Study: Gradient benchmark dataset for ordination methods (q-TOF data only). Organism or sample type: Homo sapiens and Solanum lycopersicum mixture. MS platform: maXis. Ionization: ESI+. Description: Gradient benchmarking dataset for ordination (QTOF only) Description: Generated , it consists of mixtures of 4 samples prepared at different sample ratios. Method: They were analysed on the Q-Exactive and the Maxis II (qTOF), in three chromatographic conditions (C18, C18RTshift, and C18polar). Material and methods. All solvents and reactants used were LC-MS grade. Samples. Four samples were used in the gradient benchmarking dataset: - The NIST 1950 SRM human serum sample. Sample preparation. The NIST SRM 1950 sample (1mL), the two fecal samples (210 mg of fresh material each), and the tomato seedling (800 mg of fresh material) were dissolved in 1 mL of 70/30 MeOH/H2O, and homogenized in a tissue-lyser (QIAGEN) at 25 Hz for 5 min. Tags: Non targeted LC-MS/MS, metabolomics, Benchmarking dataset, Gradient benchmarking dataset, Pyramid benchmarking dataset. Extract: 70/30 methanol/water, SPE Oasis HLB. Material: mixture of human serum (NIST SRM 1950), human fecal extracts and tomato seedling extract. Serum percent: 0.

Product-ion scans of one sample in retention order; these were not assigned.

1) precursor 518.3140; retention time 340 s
msms = [
    (478.324,38),
    (461.248,27),
    (460.253,250),
    (459.248,1000),
    (437.195,11),
    (415.219,43),
    (314.275,57),
    (313.273,298),
    (313.218,11),
    (296.948,11),
    (257.246,10),
    (254.992,11),
    (240.105,13),
    (239.242,13),
    (216.977,18),
    (184.071,72),
    (181.029,11),
    (176.992,21),
    (164.991,21),
    (146.981,219),
    (105.107,19),
    (104.105,415),
    (86.094,32)
]

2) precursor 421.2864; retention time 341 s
msms = [
    (419.275,1000),
    (404.367,115),
    (403.364,201),
    (386.347,371),
    (385.357,349),
    (361.268,172),
    (360.253,108),
    (330.269,147),
    (238.220,130),
    (220.169,166),
    (191.106,512),
    (178.101,122),
    (177.089,295),
    (171.118,100),
    (166.093,152),
    (165.090,805),
    (151.075,325),
    (146.081,437),
    (137.096,101),
    (135.113,139),
    (133.098,136),
    (128.070,593),
    (125.022,183),
    (124.078,189),
    (109.099,151),
    (105.068,185),
    (86.095,180),
    (84.081,139)
]

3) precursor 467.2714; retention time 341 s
msms = [
    (412.363,23),
    (411.356,48),
    (314.274,33),
    (313.272,76),
    (211.033,32),
    (204.145,20),
    (203.144,153),
    (190.131,137),
    (189.127,1000),
    (187.143,39),
    (176.114,35),
    (175.110,183),
    (174.103,66),
    (163.109,21),
    (161.134,25),
    (159.117,17),
    (159.082,18),
    (155.010,181),
    (150.097,111),
    (149.095,888),
    (145.100,21),
    (133.098,21),
    (128.105,19),
    (121.099,23),
    (109.102,30),
    (103.051,17),
    (98.983,19),
    (93.068,20)
]

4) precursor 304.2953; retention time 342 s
msms = [
    (267.164,24),
    (246.985,29),
    (228.980,46),
    (213.240,136),
    (212.237,1000),
    (190.962,95),
    (189.162,17),
    (179.036,15),
    (175.148,18),
    (172.948,20),
    (165.014,17),
    (159.118,35),
    (159.074,19),
    (145.100,38),
    (136.928,34),
    (133.099,38),
    (131.085,18),
    (121.102,39),
    (109.101,24),
    (108.092,16),
    (107.083,27),
    (105.069,18),
    (95.085,39),
    (92.056,86),
    (91.052,501),
    (79.056,18)
]

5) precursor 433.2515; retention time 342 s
msms = [
    (433.254,1000),
    (431.243,52),
    (397.307,43),
    (374.238,40),
    (373.234,175),
    (356.232,50),
    (355.224,106),
    (337.270,41),
    (332.222,42),
    (331.225,182),
    (273.218,56),
    (255.209,73),
    (229.193,39),
    (190.130,36),
    (189.125,40),
    (177.087,70),
    (159.117,43),
    (158.082,51),
    (155.010,34),
    (150.098,45),
    (149.134,65),
    (149.092,75),
    (147.118,65),
    (145.059,126),
    (135.116,41),
    (109.080,35),
    (107.084,36),
    (106.048,51)
]

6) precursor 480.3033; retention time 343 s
msms = [
    (419.284,75),
    (340.294,179),
    (339.290,964),
    (313.271,39),
    (308.301,47),
    (265.251,67),
    (247.238,41),
    (233.072,38),
    (205.123,93),
    (203.107,48),
    (201.128,43),
    (199.150,37),
    (189.122,43),
    (184.069,61),
    (177.162,47),
    (168.116,49),
    (166.091,70),
    (165.091,1000),
    (161.137,38),
    (149.133,72),
    (149.096,51),
    (137.095,69),
    (121.099,79),
    (119.080,47),
    (109.099,49),
    (98.980,56),
    (95.083,65),
    (93.066,41)
]

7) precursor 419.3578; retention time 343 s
msms = [
    (417.267,110),
    (403.361,118),
    (402.359,192),
    (401.351,940),
    (386.331,99),
    (385.331,337),
    (384.326,1000),
    (383.341,165),
    (366.313,142),
    (357.332,98),
    (356.333,197),
    (329.267,86),
    (328.265,260),
    (218.154,100),
    (204.137,112),
    (192.138,98),
    (165.091,101),
    (161.133,103),
    (150.092,167),
    (148.073,99),
    (124.073,197),
    (122.058,153),
    (110.058,138),
    (109.097,152),
    (107.084,86),
    (98.059,160),
    (95.083,170),
    (86.096,144)
]

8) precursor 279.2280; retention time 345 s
msms = [
    (240.101,95),
    (190.961,70),
    (187.148,67),
    (184.072,64),
    (173.133,102),
    (159.116,86),
    (149.125,96),
    (147.117,79),
    (145.101,264),
    (137.134,87),
    (135.115,196),
    (135.081,115),
    (131.083,373),
    (124.998,88),
    (123.118,97),
    (123.079,101),
    (121.102,141),
    (119.084,163),
    (109.098,494),
    (108.089,95),
    (107.082,316),
    (105.066,183),
    (96.086,126),
    (95.084,1000),
    (93.068,200),
    (92.055,64),
    (91.051,304),
    (81.066,156)
]

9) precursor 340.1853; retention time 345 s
msms = [
    (228.103,44),
    (191.140,52),
    (185.131,56),
    (179.131,289),
    (178.122,81),
    (167.127,46),
    (164.105,538),
    (163.109,57),
    (163.035,40),
    (161.132,70),
    (161.064,135),
    (159.118,56),
    (150.121,50),
    (149.131,60),
    (147.117,57),
    (143.106,40),
    (138.089,233),
    (136.073,67),
    (133.103,55),
    (132.053,101),
    (131.048,1000),
    (119.086,75),
    (113.077,60),
    (112.075,471),
    (107.079,75),
    (105.070,54),
    (103.052,274),
    (93.064,48)
]

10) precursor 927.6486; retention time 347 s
msms = [
    (632.427,48),
    (631.427,121),
    (615.416,16),
    (614.418,70),
    (613.411,130),
    (597.408,30),
    (596.411,133),
    (595.403,333),
    (544.336,19),
    (496.346,15),
    (453.290,19),
    (376.216,17),
    (372.212,45),
    (371.210,193),
    (358.206,26),
    (355.200,37),
    (354.202,214),
    (353.199,1000),
    (337.197,11),
    (336.192,154),
    (335.188,979),
    (332.147,11),
    (318.189,18),
    (317.177,107),
    (184.073,25)
]

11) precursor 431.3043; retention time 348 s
msms = [
    (395.288,170),
    (373.232,183),
    (355.232,221),
    (340.231,152),
    (339.220,426),
    (332.225,139),
    (331.228,556),
    (326.262,156),
    (295.152,226),
    (280.265,489),
    (251.238,300),
    (240.096,366),
    (233.228,171),
    (199.148,163),
    (189.125,291),
    (185.134,137),
    (184.074,451),
    (175.109,151),
    (163.147,161),
    (163.073,227),
    (161.129,155),
    (146.062,199),
    (145.059,1000),
    (135.117,349),
    (116.033,175),
    (109.101,175),
    (106.048,765),
    (97.100,145)
]

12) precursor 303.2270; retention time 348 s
msms = [
    (285.229,63),
    (229.195,198),
    (216.982,61),
    (213.240,87),
    (212.235,1000),
    (211.149,65),
    (187.148,133),
    (184.073,171),
    (181.028,93),
    (175.147,86),
    (173.130,116),
    (163.146,65),
    (161.131,199),
    (159.116,109),
    (149.128,76),
    (147.116,175),
    (145.102,112),
    (143.080,81),
    (135.116,77),
    (133.100,259),
    (131.084,118),
    (121.100,195),
    (119.084,219),
    (109.101,62),
    (107.082,261),
    (105.067,298),
    (95.085,186),
    (91.052,775)
]

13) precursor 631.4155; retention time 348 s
msms = [
    (595.395,15),
    (376.212,31),
    (371.208,30),
    (358.204,24),
    (357.197,16),
    (354.203,149),
    (353.198,587),
    (352.168,15),
    (351.161,22),
    (343.218,32),
    (337.202,41),
    (337.173,24),
    (337.142,34),
    (336.192,177),
    (335.189,1000),
    (334.246,35),
    (334.153,19),
    (333.237,133),
    (333.150,52),
    (319.221,47),
    (318.180,51),
    (317.177,167),
    (309.130,19),
    (283.118,15),
    (281.111,16),
    (184.070,18),
    (174.989,18),
    (151.073,18)
]

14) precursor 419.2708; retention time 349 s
msms = [
    (419.274,1000),
    (417.258,120),
    (402.351,36),
    (401.349,84),
    (399.177,45),
    (384.329,51),
    (360.266,46),
    (353.203,229),
    (346.153,62),
    (341.251,38),
    (336.183,37),
    (335.188,446),
    (328.266,73),
    (318.181,37),
    (317.245,72),
    (317.183,147),
    (205.006,35),
    (184.068,52),
    (179.037,58),
    (178.056,43),
    (173.107,35),
    (165.093,86),
    (163.138,36),
    (149.017,41),
    (148.115,39),
    (138.090,57),
    (123.119,35),
    (95.085,35)
]

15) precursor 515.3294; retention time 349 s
msms = [
    (515.333,1000),
    (513.320,40),
    (499.326,50),
    (498.327,103),
    (498.284,29),
    (497.325,511),
    (479.318,16),
    (455.326,17),
    (356.285,21),
    (340.288,21),
    (307.225,19),
    (285.099,74),
    (284.107,18),
    (159.117,28),
    (149.131,23),
    (147.115,41),
    (131.083,25),
    (123.114,16),
    (122.099,19),
    (121.098,26),
    (117.067,23),
    (111.077,16),
    (109.084,16),
    (95.086,25)
]

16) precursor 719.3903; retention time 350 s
msms = [
    (719.398,1000),
    (717.507,16),
    (493.270,14),
    (492.268,71),
    (491.264,251),
    (470.208,12),
    (469.291,19),
    (469.261,13),
    (469.205,132),
    (417.249,12),
    (397.290,14),
    (395.160,13),
    (353.200,14),
    (344.219,14),
    (343.222,48),
    (335.207,14),
    (329.097,14),
    (324.121,12),
    (307.234,32),
    (285.099,15),
    (251.128,37),
    (201.063,12),
    (193.123,25),
    (177.083,15),
    (175.114,30),
    (131.088,12),
    (121.098,12),
    (107.055,15)
]

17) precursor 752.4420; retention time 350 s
msms = [
    (455.314,15),
    (433.244,13),
    (428.354,27),
    (427.361,73),
    (419.282,20),
    (417.262,19),
    (393.259,16),
    (343.218,13),
    (320.226,14),
    (319.228,19),
    (310.093,58),
    (309.093,158),
    (308.090,1000),
    (291.066,33),
    (290.082,15),
    (245.063,21),
    (234.064,22),
    (233.059,210),
    (205.122,16),
    (203.104,16),
    (181.046,32),
    (180.053,21),
    (179.047,609),
    (166.093,31),
    (165.090,275),
    (163.023,14),
    (162.021,146),
    (144.012,31)
]

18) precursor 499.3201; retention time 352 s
msms = [
    (497.347,78),
    (496.329,60),
    (471.186,74),
    (470.376,63),
    (469.364,199),
    (459.253,82),
    (415.324,93),
    (338.282,114),
    (337.273,375),
    (337.214,94),
    (313.270,83),
    (263.242,141),
    (205.157,58),
    (201.163,59),
    (184.072,1000),
    (175.146,99),
    (165.129,69),
    (165.090,92),
    (161.134,83),
    (149.132,79),
    (147.114,100),
    (144.076,64),
    (133.097,74),
    (127.038,87),
    (124.998,71),
    (104.105,116),
    (97.026,63),
    (86.092,72)
]

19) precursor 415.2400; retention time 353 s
msms = [
    (415.244,1000),
    (397.311,34),
    (355.227,127),
    (337.216,68),
    (315.217,43),
    (314.217,210),
    (313.214,655),
    (253.194,45),
    (222.078,39),
    (213.163,40),
    (203.177,33),
    (185.130,47),
    (175.112,58),
    (173.130,58),
    (161.128,46),
    (161.104,36),
    (159.115,43),
    (149.129,37),
    (147.113,45),
    (145.100,51),
    (136.037,95),
    (135.115,38),
    (133.101,70),
    (123.037,33),
    (119.080,98),
    (109.098,63),
    (107.081,58),
    (95.083,68)
]

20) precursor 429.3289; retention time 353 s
msms = [
    (285.189,85),
    (269.194,75),
    (206.120,78),
    (205.123,647),
    (192.106,90),
    (191.105,1000),
    (189.132,100),
    (189.086,76),
    (187.111,87),
    (177.088,571),
    (175.112,126),
    (169.017,72),
    (165.087,126),
    (159.114,87),
    (159.082,84),
    (151.074,570),
    (149.129,109),
    (149.095,235),
    (147.078,83),
    (145.102,119),
    (145.059,149),
    (137.058,92),
    (135.112,79),
    (131.087,73),
    (123.074,79),
    (121.097,90),
    (107.085,71),
    (93.071,102)
]

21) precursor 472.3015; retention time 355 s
msms = [
    (472.306,168),
    (470.327,14),
    (455.297,18),
    (454.293,24),
    (412.285,18),
    (372.254,36),
    (354.242,12),
    (338.275,13),
    (337.276,34),
    (260.130,11),
    (203.104,11),
    (197.065,82),
    (196.060,1000),
    (189.159,12),
    (179.053,37),
    (178.049,358),
    (165.091,54),
    (160.038,85),
    (155.007,31),
    (153.041,38),
    (144.056,18),
    (143.083,17),
    (135.066,15),
    (134.059,60),
    (133.099,11),
    (132.043,43),
    (123.040,11),
    (98.983,23)
]

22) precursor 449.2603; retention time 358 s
msms = [
    (396.255,49),
    (348.255,52),
    (338.272,184),
    (337.274,1000),
    (337.212,48),
    (308.146,64),
    (263.235,98),
    (245.231,61),
    (203.144,110),
    (196.063,162),
    (190.134,63),
    (189.164,51),
    (189.127,242),
    (178.052,91),
    (175.152,45),
    (175.111,113),
    (169.025,150),
    (161.133,51),
    (159.082,49),
    (153.042,58),
    (149.095,295),
    (147.120,72),
    (137.129,79),
    (135.119,115),
    (133.102,83),
    (123.115,120),
    (112.997,458),
    (95.082,178)
]

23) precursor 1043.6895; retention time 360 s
msms = [
    (1043.703,100),
    (625.453,11),
    (536.370,12),
    (524.361,41),
    (523.358,249),
    (522.355,1000),
    (505.349,13),
    (504.344,52),
    (185.076,10),
    (184.072,211),
    (104.105,104)
]

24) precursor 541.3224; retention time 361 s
msms = [
    (505.350,22),
    (504.344,94),
    (504.276,21),
    (486.268,78),
    (485.264,1000),
    (475.213,71),
    (441.237,26),
    (379.312,48),
    (361.266,13),
    (340.292,33),
    (339.287,238),
    (339.222,29),
    (334.962,17),
    (265.251,14),
    (248.235,17),
    (240.100,27),
    (216.978,33),
    (198.967,18),
    (184.072,70),
    (163.014,13),
    (146.981,161),
    (145.086,17),
    (144.080,203),
    (135.117,15),
    (124.996,14),
    (121.100,18),
    (104.106,391),
    (86.093,18)
]

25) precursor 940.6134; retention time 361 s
msms = [
    (546.344,43),
    (545.340,265),
    (544.337,1000),
    (523.358,17),
    (522.356,69),
    (487.270,26),
    (486.268,147),
    (485.264,617),
    (339.288,12),
    (184.072,32),
    (146.981,16),
    (105.108,19),
    (104.105,280)
]

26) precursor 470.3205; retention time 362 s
msms = [
    (470.324,1000),
    (217.158,199),
    (205.163,189),
    (201.160,202),
    (199.149,179),
    (189.164,185),
    (185.131,193),
    (183.065,547),
    (175.143,238),
    (173.133,347),
    (159.116,180),
    (155.008,624),
    (145.100,470),
    (144.101,562),
    (141.070,157),
    (135.116,249),
    (133.101,203),
    (131.084,613),
    (129.067,255),
    (121.099,261),
    (119.083,302),
    (117.069,246),
    (109.100,248),
    (107.083,245),
    (105.068,242),
    (98.983,612),
    (91.053,225),
    (85.027,874)
]

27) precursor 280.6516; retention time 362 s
msms = [
    (246.988,55),
    (240.105,74),
    (228.978,299),
    (216.979,615),
    (210.969,84),
    (198.967,165),
    (192.955,101),
    (190.961,447),
    (185.134,47),
    (185.074,46),
    (184.073,1000),
    (180.957,173),
    (172.952,184),
    (167.028,98),
    (166.063,73),
    (163.014,81),
    (162.945,132),
    (154.941,126),
    (149.011,174),
    (136.930,224),
    (130.998,52),
    (130.023,59),
    (124.996,215),
    (112.990,158),
    (104.106,527),
    (95.083,52),
    (86.097,75),
    (81.068,79)
]

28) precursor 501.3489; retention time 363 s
msms = [
    (501.355,1000),
    (499.381,125),
    (499.328,37),
    (498.377,32),
    (486.309,28),
    (459.257,33),
    (444.247,28),
    (443.254,67),
    (415.321,28),
    (382.344,27),
    (285.186,38),
    (228.975,27),
    (225.125,30),
    (214.087,28),
    (184.072,43),
    (180.062,50),
    (179.067,31),
    (173.039,26),
    (162.052,45),
    (144.084,39),
    (105.069,29),
    (104.105,32),
    (95.083,32),
    (79.054,39)
]

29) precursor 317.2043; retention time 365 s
msms = [
    (300.113,50),
    (284.089,52),
    (261.108,52),
    (243.084,53),
    (228.983,69),
    (188.111,74),
    (187.147,57),
    (187.110,103),
    (180.035,224),
    (179.034,1000),
    (176.033,48),
    (163.073,55),
    (154.940,50),
    (149.139,62),
    (147.076,51),
    (133.103,62),
    (131.087,70),
    (123.044,206),
    (122.072,47),
    (119.082,77),
    (109.101,59),
    (105.072,90),
    (93.066,49),
    (81.074,54),
    (81.034,52)
]

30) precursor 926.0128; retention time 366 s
msms = [
    (825.486,110),
    (810.416,123),
    (740.388,110),
    (739.381,167),
    (668.344,310),
    (598.309,125),
    (597.309,480),
    (491.281,123),
    (486.232,143),
    (485.223,240),
    (484.223,1000),
    (457.236,106),
    (456.224,260),
    (384.223,122),
    (373.139,125),
    (372.140,221),
    (371.136,760),
    (359.230,135),
    (343.146,113),
    (341.222,127),
    (313.184,131),
    (274.087,164),
    (260.162,112),
    (204.144,100),
    (203.138,146),
    (183.147,113),
    (171.112,161),
    (143.115,194)
]

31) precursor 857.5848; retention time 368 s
msms = [
    (501.354,39),
    (484.230,15),
    (431.304,34),
    (430.305,194),
    (429.300,1000),
    (429.233,38),
    (419.272,18),
    (412.291,81),
    (412.257,18),
    (411.288,308),
    (411.234,18),
    (394.286,34),
    (393.281,46),
    (316.235,64),
    (316.197,21),
    (315.231,335),
    (297.219,64),
    (280.206,20),
    (279.211,26),
    (267.166,18),
    (255.216,17),
    (245.123,15),
    (229.158,37),
    (191.143,15),
    (189.129,17),
    (183.140,17),
    (155.006,15),
    (147.084,18)
]

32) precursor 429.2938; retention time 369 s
msms = [
    (412.292,312),
    (411.289,1000),
    (393.280,500),
    (315.232,340),
    (297.221,271),
    (295.206,258),
    (285.184,370),
    (267.173,558),
    (249.163,201),
    (229.157,470),
    (225.165,182),
    (201.161,234),
    (199.148,273),
    (189.126,184),
    (185.131,352),
    (181.122,302),
    (175.146,223),
    (173.095,301),
    (165.127,234),
    (163.109,186),
    (161.132,406),
    (159.117,258),
    (147.115,244),
    (145.103,211),
    (111.079,432),
    (109.099,182),
    (109.062,227),
    (107.084,217)
]

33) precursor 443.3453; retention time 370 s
msms = [
    (443.349,133),
    (426.348,84),
    (425.340,97),
    (249.182,105),
    (231.140,79),
    (217.121,87),
    (205.122,192),
    (196.063,205),
    (191.101,133),
    (189.164,81),
    (189.129,102),
    (189.089,171),
    (178.050,133),
    (177.088,79),
    (166.095,90),
    (165.090,1000),
    (163.107,131),
    (161.133,85),
    (159.079,89),
    (149.089,127),
    (137.094,137),
    (135.114,101),
    (133.101,133),
    (123.080,70),
    (123.038,86),
    (121.102,70),
    (109.101,109),
    (95.084,153)
]

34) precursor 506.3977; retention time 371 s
msms = [
    (503.351,40),
    (485.366,25),
    (467.360,33),
    (355.220,40),
    (267.122,29),
    (223.100,45),
    (209.133,24),
    (209.085,23),
    (198.004,24),
    (190.165,23),
    (184.071,24),
    (166.051,25),
    (151.073,46),
    (148.045,24),
    (133.099,44),
    (132.101,419),
    (121.065,24),
    (106.109,77),
    (105.108,67),
    (104.106,1000),
    (97.101,24),
    (85.068,25)
]

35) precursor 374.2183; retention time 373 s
msms = [
    (372.217,60),
    (369.193,70),
    (357.288,65),
    (351.179,61),
    (258.168,101),
    (257.165,646),
    (248.242,61),
    (247.173,55),
    (246.166,167),
    (245.164,936),
    (241.133,103),
    (240.146,90),
    (229.918,77),
    (229.169,135),
    (228.136,65),
    (227.109,82),
    (213.135,136),
    (212.979,53),
    (202.124,61),
    (200.130,82),
    (188.109,57),
    (163.148,62),
    (138.092,64),
    (136.117,67),
    (131.064,126),
    (130.063,1000),
    (120.078,97),
    (108.079,145)
]

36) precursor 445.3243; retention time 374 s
msms = [
    (443.350,72),
    (430.386,43),
    (429.386,128),
    (410.236,45),
    (409.324,40),
    (384.328,49),
    (234.187,40),
    (205.121,192),
    (203.104,67),
    (196.056,250),
    (192.110,135),
    (191.103,457),
    (189.130,35),
    (187.116,39),
    (178.051,87),
    (177.088,97),
    (175.110,44),
    (171.118,35),
    (165.088,91),
    (152.080,95),
    (151.075,1000),
    (150.094,52),
    (149.136,44),
    (149.093,49),
    (135.116,51),
    (131.084,42),
    (123.076,109),
    (91.053,48)
]

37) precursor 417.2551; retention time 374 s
msms = [
    (415.252,845),
    (369.194,309),
    (359.254,320),
    (358.242,361),
    (357.243,875),
    (341.238,235),
    (341.112,312),
    (339.226,336),
    (337.203,489),
    (319.190,246),
    (315.235,587),
    (314.222,298),
    (313.186,284),
    (261.109,426),
    (199.022,339),
    (191.108,689),
    (177.091,1000),
    (173.134,574),
    (171.118,265),
    (147.114,399),
    (145.073,364),
    (137.058,866),
    (135.116,273),
    (121.101,470),
    (119.082,465),
    (95.085,342),
    (93.070,262),
    (91.057,312)
]

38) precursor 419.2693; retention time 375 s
msms = [
    (419.276,1000),
    (417.260,160),
    (402.274,15),
    (401.266,24),
    (369.180,17),
    (360.258,26),
    (359.260,28),
    (359.213,16),
    (358.244,38),
    (357.240,91),
    (355.219,18),
    (354.275,15),
    (341.246,15),
    (337.206,20),
    (321.147,20),
    (317.245,62),
    (315.226,27),
    (289.223,21),
    (245.110,16),
    (191.109,29),
    (177.091,45),
    (172.948,19),
    (166.101,15),
    (165.094,20),
    (156.989,18),
    (148.959,17),
    (137.058,58),
    (125.018,21)
]

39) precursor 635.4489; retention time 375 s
msms = [
    (635.443,33),
    (389.318,21),
    (373.222,53),
    (369.193,32),
    (357.222,61),
    (357.169,28),
    (356.218,224),
    (355.216,1000),
    (355.103,24),
    (353.186,40),
    (352.181,37),
    (339.239,22),
    (339.193,153),
    (339.148,20),
    (338.204,107),
    (337.205,561),
    (334.154,20),
    (321.242,47),
    (319.197,83),
    (318.218,24),
    (317.205,82),
    (311.133,22),
    (282.094,20),
    (262.112,26),
    (261.101,163),
    (243.095,36),
    (203.065,23),
    (173.134,20)
]

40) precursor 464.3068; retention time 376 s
msms = [
    (446.299,86),
    (404.273,34),
    (390.278,78),
    (337.201,45),
    (311.312,73),
    (310.311,265),
    (294.303,40),
    (293.304,141),
    (292.299,1000),
    (292.260,85),
    (292.219,39),
    (264.103,37),
    (196.058,39),
    (189.123,64),
    (177.093,31),
    (166.095,29),
    (155.009,46),
    (152.142,31),
    (151.075,34),
    (149.097,67),
    (139.107,36),
    (136.014,33),
    (124.113,43),
    (123.110,29),
    (105.066,29),
    (98.985,47),
    (95.077,47),
    (93.069,45)
]

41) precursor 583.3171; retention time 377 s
msms = [
    (581.306,45),
    (581.237,47),
    (565.315,97),
    (559.652,41),
    (558.013,243),
    (539.285,41),
    (421.274,85),
    (356.223,57),
    (355.212,56),
    (342.306,78),
    (341.309,402),
    (295.115,42),
    (267.274,162),
    (251.178,54),
    (231.215,44),
    (184.075,58),
    (167.103,44),
    (165.095,57),
    (155.009,1000),
    (137.134,52),
    (127.077,77),
    (124.041,43),
    (109.095,70),
    (98.980,203),
    (97.099,45)
]

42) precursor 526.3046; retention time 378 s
msms = [
    (524.349,71),
    (523.356,75),
    (398.232,66),
    (346.233,61),
    (343.309,88),
    (342.309,250),
    (341.306,1000),
    (334.172,49),
    (253.077,68),
    (199.064,49),
    (186.078,59),
    (185.075,65),
    (184.071,169),
    (173.020,102),
    (145.098,76),
    (141.068,59),
    (112.053,52)
]

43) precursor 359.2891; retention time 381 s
msms = [
    (263.200,225),
    (249.181,251),
    (235.170,195),
    (229.194,143),
    (217.196,194),
    (203.179,190),
    (195.134,267),
    (189.162,316),
    (181.121,191),
    (177.164,245),
    (177.126,145),
    (175.148,196),
    (163.147,350),
    (161.132,285),
    (159.116,149),
    (151.110,193),
    (149.133,631),
    (147.115,274),
    (135.115,1000),
    (133.098,204),
    (123.115,140),
    (121.100,670),
    (119.086,170),
    (109.101,415),
    (107.086,368),
    (105.069,236),
    (95.084,303),
    (93.068,293)
]

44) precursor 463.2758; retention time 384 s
msms = [
    (339.282,33),
    (338.276,247),
    (337.275,1000),
    (263.236,74),
    (245.228,35),
    (205.121,41),
    (201.053,113),
    (191.111,41),
    (189.129,49),
    (183.041,183),
    (165.093,56),
    (155.010,96),
    (151.074,65),
    (149.130,49),
    (149.100,40),
    (147.114,44),
    (135.113,38),
    (133.101,48),
    (127.015,171),
    (123.116,64),
    (111.115,39),
    (109.099,121),
    (107.084,42),
    (105.066,53),
    (98.983,149),
    (95.084,150),
    (93.065,52),
    (91.052,38)
]

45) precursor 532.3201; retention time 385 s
msms = [
    (374.260,27),
    (373.257,249),
    (372.253,1000),
    (355.243,92),
    (354.243,345),
    (336.231,21),
    (326.249,49),
    (264.078,22),
    (262.142,21),
    (260.126,99),
    (256.164,21),
    (246.078,25),
    (244.130,29),
    (243.122,28),
    (242.118,203),
    (233.105,22),
    (219.212,24),
    (216.138,45),
    (202.122,22),
    (192.064,35),
    (166.049,121),
    (154.048,48),
    (150.055,21),
    (149.131,22),
    (135.115,51),
    (133.099,21),
    (121.101,36),
    (93.067,20)
]

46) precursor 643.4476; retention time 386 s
msms = [
    (641.334,22),
    (369.207,17),
    (367.159,29),
    (355.212,26),
    (353.268,18),
    (353.226,18),
    (350.238,52),
    (349.234,158),
    (347.149,28),
    (344.229,31),
    (343.225,52),
    (343.161,17),
    (341.302,36),
    (337.205,26),
    (319.218,38),
    (318.212,247),
    (317.209,1000),
    (293.102,27),
    (257.160,19),
    (201.053,24),
    (122.042,18)
]

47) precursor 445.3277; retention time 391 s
msms = [
    (289.217,49),
    (206.129,60),
    (205.121,90),
    (196.063,57),
    (191.104,150),
    (189.165,46),
    (189.127,72),
    (183.037,111),
    (179.183,52),
    (179.086,74),
    (177.093,51),
    (175.113,85),
    (166.095,48),
    (165.092,178),
    (155.012,194),
    (152.075,125),
    (151.075,1000),
    (151.050,71),
    (150.102,68),
    (149.128,49),
    (149.098,349),
    (145.100,51),
    (144.102,87),
    (137.092,58),
    (109.101,97),
    (98.983,53),
    (95.086,131),
    (85.025,59)
]

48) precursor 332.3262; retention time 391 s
msms = [
    (330.335,52),
    (230.864,51),
    (212.238,367),
    (203.094,60),
    (120.087,102),
    (119.084,1000),
    (117.068,122),
    (106.073,55),
    (97.988,48),
    (93.066,54),
    (92.060,59),
    (91.051,196)
]

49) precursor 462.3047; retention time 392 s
msms = [
    (407.251,191),
    (406.248,515),
    (350.183,95),
    (339.193,219),
    (338.186,1000),
    (337.273,494),
    (334.252,236),
    (282.122,119),
    (280.199,98),
    (279.197,269),
    (278.188,147),
    (270.122,489),
    (267.192,105),
    (266.190,423),
    (265.182,99),
    (264.172,172),
    (222.123,87),
    (212.138,98),
    (211.134,423),
    (210.128,385),
    (208.112,94),
    (199.132,156),
    (198.128,928),
    (183.041,272),
    (165.092,149),
    (155.010,203),
    (130.063,160),
    (98.983,195)
]

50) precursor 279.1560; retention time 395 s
msms = [
    (167.039,16),
    (151.022,11),
    (150.027,105),
    (149.022,1000),
    (121.027,104),
    (115.071,10)
]

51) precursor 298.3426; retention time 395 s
msms = [
    (298.346,1000),
    (291.761,11),
    (279.254,27),
    (275.156,15),
    (187.223,39),
    (186.222,193),
    (185.210,11),
    (184.202,27),
    (173.131,13),
    (163.117,12),
    (159.191,25),
    (158.190,166),
    (156.179,12),
    (146.976,12),
    (107.082,13),
    (105.059,18),
    (95.085,12),
    (91.053,17)
]
